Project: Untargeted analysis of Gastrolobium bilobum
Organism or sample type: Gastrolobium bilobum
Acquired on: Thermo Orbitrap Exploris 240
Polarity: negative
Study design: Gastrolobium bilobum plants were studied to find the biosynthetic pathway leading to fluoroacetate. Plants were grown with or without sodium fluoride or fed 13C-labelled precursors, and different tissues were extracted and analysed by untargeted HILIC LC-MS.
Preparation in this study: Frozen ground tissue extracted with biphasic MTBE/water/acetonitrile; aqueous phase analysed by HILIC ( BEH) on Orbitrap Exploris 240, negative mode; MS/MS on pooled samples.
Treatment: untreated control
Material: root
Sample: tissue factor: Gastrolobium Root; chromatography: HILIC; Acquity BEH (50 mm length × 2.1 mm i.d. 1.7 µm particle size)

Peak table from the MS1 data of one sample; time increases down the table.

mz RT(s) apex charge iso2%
209.0796 16 1.8e5 - -
371.1713 16 1.7e5 - -
275.1502 16 1.7e5 - -
291.2000 16 1.7e5 - -
248.9219 16 1.5e5 - -
227.0560 16 1.3e5 - -
164.8361 16 1.3e5 - -
305.2156 16 1.2e5 - -
227.1289 16 1.2e5 - -
271.0605 16 1.1e5 - -
185.8655 16 7.7e4 - -
413.2185 16 6.6e4 - -
339.8382 16 5.5e4 - -
165.0192 16 2.7e5 - -
143.1077 16 2.4e5 - -
351.0874 16 2.2e5 - -
277.1844 16 1.7e5 - -
243.1237 16 1.5e5 - -
213.1133 16 1.1e5 - -
201.0769 16 8.9e4 - -
211.0247 16 6.9e4 - -
229.0716 16 5.9e4 - -
227.0198 16 1.4e5 - -
195.0298 16 1.1e5 - -
229.1084 16 6.5e4 - -
421.1870 16 5.7e5 - -
133.0659 16 4.4e5 - -
501.1518 16 3.4e5 - -
361.9737 16 3.4e5 - -
481.0542 16 3.2e5 - -
289.0330 16 3.2e5 - -
159.0663 16 2.8e5 - -
335.0386 16 1.2e5 - -
305.0070 16 1.2e5 - -
237.0407 16 6.9e4 - -
331.1776 16 4.2e5 - -
477.1814 16 4.1e5 - -
186.1136 16 3.9e5 - -
68.0016 16 1.3e5 - -
222.0769 16 1.3e5 - -
223.0616 16 6.8e4 - -
203.0736 16 6.4e4 - -
318.1242 16 5.6e5 - -
227.0584 16 2.2e5 - -
120.0316 16 1.6e5 - -
363.9729 16 7.0e4 - -
231.0148 16 6.9e4 - -
268.0310 17 5.5e5 - -
136.8630 17 4.5e5 - -
236.0046 17 2.0e5 - -
188.9331 17 1.6e5 - -
394.1729 17 1.5e5 - -
199.0069 17 1.3e5 - -
168.8870 17 2.1e5 - -
225.0041 17 1.9e5 - -
155.8742 17 1.7e5 - -
261.0779 17 1.5e5 - -
88.0040 17 6.3e4 - -
366.8573 17 5.8e4 - -
243.8991 17 5.7e5 - -
181.0143 17 5.4e5 - -
212.8848 17 4.9e5 - -
185.8657 17 3.9e5 - -
206.0419 17 2.6e5 - -
245.8948 17 2.3e5 - -
239.9036 17 2.2e5 - -
339.0205 17 1.9e5 - -
278.0679 17 1.8e5 - -
240.9022 17 1.7e5 - -
195.9060 17 1.4e5 - -
265.8773 17 1.2e5 - -
157.8721 17 1.2e5 - -
336.8590 17 1.0e5 - -
199.8868 17 8.5e4 - -
159.8788 17 7.7e4 - -
170.8842 17 7.4e4 - -
158.8467 17 6.0e4 - -
122.8944 17 5.9e4 - -
161.8757 17 5.7e4 - -
159.8693 17 5.2e4 - -
224.9087 17 2.9e5 - -
197.8898 17 2.3e5 - -
213.8834 17 1.2e5 - -
326.0728 17 1.0e5 - -
188.8946 17 9.9e4 - -
210.8673 17 7.6e4 - -
349.8672 17 7.4e4 - -
213.9166 17 7.2e4 - -
189.9315 17 1.2e5 - -
386.8410 17 9.2e4 - -
145.9498 17 5.9e4 - -
341.8357 17 5.0e4 - -
144.9434 17 4.9e4 - -
376.8121 17 4.3e4 - -
82.9541 17 5.5e5 - -
164.8361 17 3.3e5 - -
167.9317 17 2.2e5 - -
141.8681 17 2.2e5 - -
84.9512 17 1.6e5 - -
143.8652 17 1.4e5 - -
339.8383 17 1.2e5 - -
129.0193 17 1.2e5 - -
204.0853 17 7.7e4 - -
146.9228 17 5.8e4 - -
166.8331 17 5.0e4 - -
346.1142 17 4.7e4 - -
258.9158 17 1.6e5 - -
180.8997 17 1.5e5 - -
170.8709 17 7.2e4 - -
169.9288 17 6.3e4 - -
194.9243 17 5.5e4 - -
262.9761 18 5.1e4 - -
172.8679 18 5.1e4 - -
275.9061 18 7.8e4 - -
199.9813 18 1.4e5 - -
165.0226 18 8.9e4 - -
159.0299 18 5.3e4 - -
210.0078 18 4.2e4 - -
253.0120 18 2.2e5 - -
331.0284 18 2.1e5 - -
71.0138 18 1.7e5 - -
237.0769 18 9.1e4 - -
196.0615 18 8.3e4 - -
199.8050 18 7.6e4 - -
494.1303 18 6.4e4 - -
333.0464 18 5.6e4 - -
225.9780 18 4.6e4 - -
182.8966 18 4.2e4 - -
241.1082 18 1.3e5 - -
255.0090 18 7.4e4 - -
477.1403 18 6.3e4 - -
139.0037 18 5.4e4 - -
233.9295 18 1.4e5 - -
175.9812 18 9.8e4 - -
188.9419 18 6.5e4 - -
256.0409 18 5.6e4 - -
394.0562 18 4.4e4 - -
93.0079 18 4.1e5 - -
116.9285 18 2.3e5 - -
163.8974 18 9.2e4 - -
99.0088 18 4.9e4 - -
99.9258 19 9.6e4 - -
146.0346 19 5.5e4 - -
255.9268 19 4.4e4 - -
101.9338 19 1.6e5 - -
508.1098 19 5.2e4 - -
134.8946 19 1.8e5 - -
287.0227 19 8.5e4 - -
177.9031 19 7.3e4 - -
229.9011 19 6.9e4 - -
215.8767 19 6.7e4 - -
255.0858 19 5.8e4 - -
223.9086 19 5.8e4 - -
101.9414 19 5.4e4 - -
136.8917 19 7.8e4 - -
118.9242 19 7.2e4 - -
236.9529 19 5.4e4 - -
232.9313 19 5.0e5 - -
173.9262 19 3.7e5 - -
145.9236 19 2.1e5 1 -
115.9207 19 9.4e4 - -
153.8686 19 7.3e4 - -
250.0933 19 6.5e4 - -
184.9844 19 4.3e4 - -
129.9364 19 1.7e5 - -
343.2126 19 1.4e5 1 -
221.0092 19 1.1e5 - -
315.8334 19 5.3e4 - -
213.8793 19 1.4e5 - -
142.9290 19 7.8e4 - -
414.0792 19 4.3e4 - -
171.9469 20 9.2e4 - -
273.8913 20 4.8e4 - -
355.1583 20 4.3e4 - -
98.9392 20 7.2e4 - -
194.9058 20 1.6e5 - -
226.0721 20 6.9e4 - -
326.9034 20 4.8e4 - -
137.0357 20 1.4e5 - -
299.9191 20 1.0e5 - -
258.9914 20 8.4e4 - -
339.2001 20 5.0e4 - -
174.9263 20 4.9e4 - -
234.0343 20 4.3e4 - -
244.0439 20 7.4e4 - -
335.8911 20 6.0e4 - -
196.8531 20 4.7e4 - -
235.9261 20 2.5e5 - -
117.0557 20 7.0e4 - -
174.0853 20 5.1e4 - -
164.0353 21 1.0e5 - -
247.9600 21 7.3e4 - -
119.9470 21 5.8e4 - -
390.8704 21 5.3e4 - -
181.0142 21 2.3e5 - -
311.1687 21 2.1e5 1 -
325.1843 21 1.6e5 1 -
169.8340 21 1.4e5 - -
293.1762 21 6.9e4 - -
57.9757 21 4.4e4 - -
274.8903 21 4.3e4 - -
167.8367 21 1.1e5 - -
157.0506 21 2.8e5 - -
197.9632 21 1.8e5 - -
297.1530 21 9.6e4 - -
194.8557 21 6.5e4 - -
228.9941 21 4.1e5 - -
97.0659 21 1.4e5 - -
131.0714 21 1.1e5 - -
241.9889 21 1.0e5 - -
171.8315 21 8.5e4 - -
196.9104 21 6.1e4 - -
304.1039 21 4.7e4 - -
213.9939 21 7.1e4 - -
115.0036 22 4.9e5 - -
128.9596 22 1.4e5 - -
190.8586 22 4.3e4 - -
136.8629 22 7.8e4 - -
87.0087 22 5.9e4 - -
249.9423 22 4.8e4 - -
134.8652 22 1.8e5 - -
93.0079 22 4.3e5 - -
233.9364 22 1.0e5 - -
129.9758 22 9.1e4 - -
166.0510 22 6.1e4 - -
176.0645 22 5.0e4 - -
244.9758 22 8.5e4 - -
115.0036 22 5.7e5 - -
230.0282 22 1.1e5 - -
82.9541 22 7.2e4 - -
265.8774 22 5.0e4 - -
210.8673 22 4.6e4 - -
71.0138 23 1.5e5 - -
141.8681 23 7.1e4 - -
476.1282 23 1.3e5 - -
465.0966 23 1.1e5 1 -
101.0608 23 1.0e5 - -
543.1121 23 9.3e4 - -
193.0354 23 6.9e4 - -
261.0229 23 6.7e4 - -
210.0256 23 5.9e4 - -
132.8679 23 2.4e5 - -
509.0857 23 9.5e4 1 24
140.0353 23 8.2e4 - -
201.0768 23 4.6e4 - -
587.1015 23 8.1e4 - -
575.1772 23 4.9e4 - -
82.9719 23 4.6e4 - -
158.0459 23 4.4e4 - -
157.8719 23 4.4e4 - -
475.1245 23 5.1e5 - -
519.1144 23 4.5e5 1 7
68.9958 23 1.0e5 - -
538.1102 23 6.9e4 - -
80.0016 23 4.6e4 - -
129.0193 23 8.4e4 - -
289.0330 24 2.0e5 1 -
305.0070 24 9.4e4 - -
224.8034 24 4.6e4 - -
388.9582 24 7.4e4 - -
143.8652 24 5.8e4 - -
229.0718 24 4.7e4 - -
280.0312 24 7.6e4 - -
337.0567 24 7.6e4 - -
310.9417 24 6.4e4 - -
320.9707 24 3.9e5 1 -
220.0378 24 7.4e4 - -
489.1037 24 6.9e4 - -
255.8222 24 3.5e5 - -
257.8191 24 3.0e5 - -
337.9606 24 1.4e5 - -
297.8692 24 9.0e4 - -
299.8661 24 8.6e4 - -
373.9370 24 7.1e4 - -
133.0660 24 5.9e4 - -
335.0388 24 4.8e4 - -
405.9483 24 4.5e4 - -
186.8976 24 2.2e5 - -
339.9446 24 1.4e5 - -
501.1516 24 1.3e5 - -
259.8162 24 1.1e5 - -
481.0541 24 1.1e5 - -
361.9739 24 9.5e4 - -
383.8841 24 9.1e4 - -
381.8871 24 8.6e4 - -
366.8572 24 7.7e4 - -
385.0353 24 6.2e4 - -
465.0799 24 2.3e5 1 -
197.8080 24 1.5e5 - -
168.8872 24 1.3e5 - -
261.8925 24 1.1e5 - -
199.8050 24 8.7e4 - -
163.0401 24 8.2e4 - -
68.0142 24 5.8e4 - -
249.1531 24 5.4e4 - -
284.0412 25 5.1e5 1 -
224.8270 25 3.0e5 - -
400.9561 25 2.7e5 - -
212.8847 25 2.7e5 - -
287.0886 25 1.2e5 - -
226.8240 25 1.1e5 - -
402.9568 25 1.1e5 - -
213.8831 25 8.8e4 - -
292.8963 25 7.7e4 - -
321.9971 25 4.1e5 - -
222.8299 25 3.4e5 - -
342.0942 25 2.1e5 - -
176.0478 25 1.9e5 - -
391.0008 25 1.5e5 - -
406.9750 25 1.3e5 - -
284.8381 25 9.3e4 - -
372.9294 25 8.5e4 - -
188.8947 25 6.7e4 - -
132.0581 25 6.2e4 - -
251.8459 25 4.9e5 - -
506.0940 25 1.8e5 - -
463.1432 25 1.5e5 - -
316.9096 25 7.4e4 - -
234.0407 25 7.3e4 - -
252.9162 25 4.5e4 - -
63.9925 25 2.6e5 - -
159.8868 25 2.0e5 - -
399.9481 25 2.4e5 - -
278.8649 25 1.8e5 - -
103.9207 25 1.7e5 - -
103.9185 25 7.9e4 - -
231.9253 25 4.3e4 - -
60.4752 25 9.3e4 - -
237.8864 25 8.9e4 - -
260.8974 25 1.9e5 - -
193.9108 25 1.6e5 - -
153.0193 25 7.4e4 - -
60.4743 25 6.0e4 - -
266.9122 26 2.3e5 - -
227.0552 26 1.6e5 - -
338.8751 26 1.5e5 - -
66.0098 26 1.1e5 - -
313.9350 26 1.1e5 - -
231.8833 26 1.0e5 - -
163.9289 26 8.3e4 - -
225.8699 26 6.7e4 - -
180.9190 26 6.0e4 - -
286.8968 26 5.1e5 - -
163.9120 26 1.4e5 - -
261.8744 26 1.3e5 - -
207.9065 26 1.1e5 - -
191.0198 26 8.4e4 - -
281.0415 26 6.1e4 - -
60.9753 26 5.5e4 - -
62.9854 26 2.9e5 - -
334.8837 26 1.9e5 - -
290.0702 26 1.4e5 - -
219.9190 26 1.1e5 - -
360.9156 26 9.2e4 - -
246.8951 26 3.9e5 - -
273.8834 26 3.5e5 - -
269.9064 26 2.3e5 - -
186.9059 26 2.0e5 - -
394.1721 26 1.7e5 - -
188.9041 26 1.5e5 - -
236.0047 26 6.8e4 - -
259.8777 26 3.1e5 - -
149.9136 26 2.6e5 - -
258.9018 26 2.1e5 - -
103.9207 26 1.6e5 - -
283.9025 26 1.1e5 - -
121.0295 26 9.8e4 - -
263.9174 26 9.7e4 - -
368.9663 26 1.3e5 - -
201.9061 26 9.2e4 - -
246.8644 26 7.6e4 - -
212.9108 26 6.9e4 - -
252.9160 26 6.6e4 - -
145.9187 26 6.2e4 - -
320.0990 27 7.6e4 - -
396.1511 27 2.3e5 - -
164.9380 27 1.4e5 - -
251.8896 27 1.0e5 - -
211.9214 27 8.9e4 - -
319.8888 27 1.1e5 - -
99.9259 27 1.0e5 - -
166.0227 27 8.8e4 - -
387.8433 27 6.9e4 - -
231.9431 27 5.7e5 - -
247.9175 27 3.2e5 - -
337.8786 27 2.7e5 - -
244.9760 27 1.0e5 - -
279.9275 27 9.5e4 - -
283.9888 27 8.7e4 - -
323.9534 27 1.2e5 - -
228.9047 27 8.1e4 - -
382.8397 27 2.3e5 - -
203.0310 27 1.9e5 - -
169.0214 27 1.7e5 - -
290.9084 27 9.5e4 - -
161.8846 27 1.5e5 - -
168.9893 27 7.4e4 - -
250.8988 27 7.3e4 - -
249.8920 28 4.4e5 - -
405.0375 28 1.4e5 - -
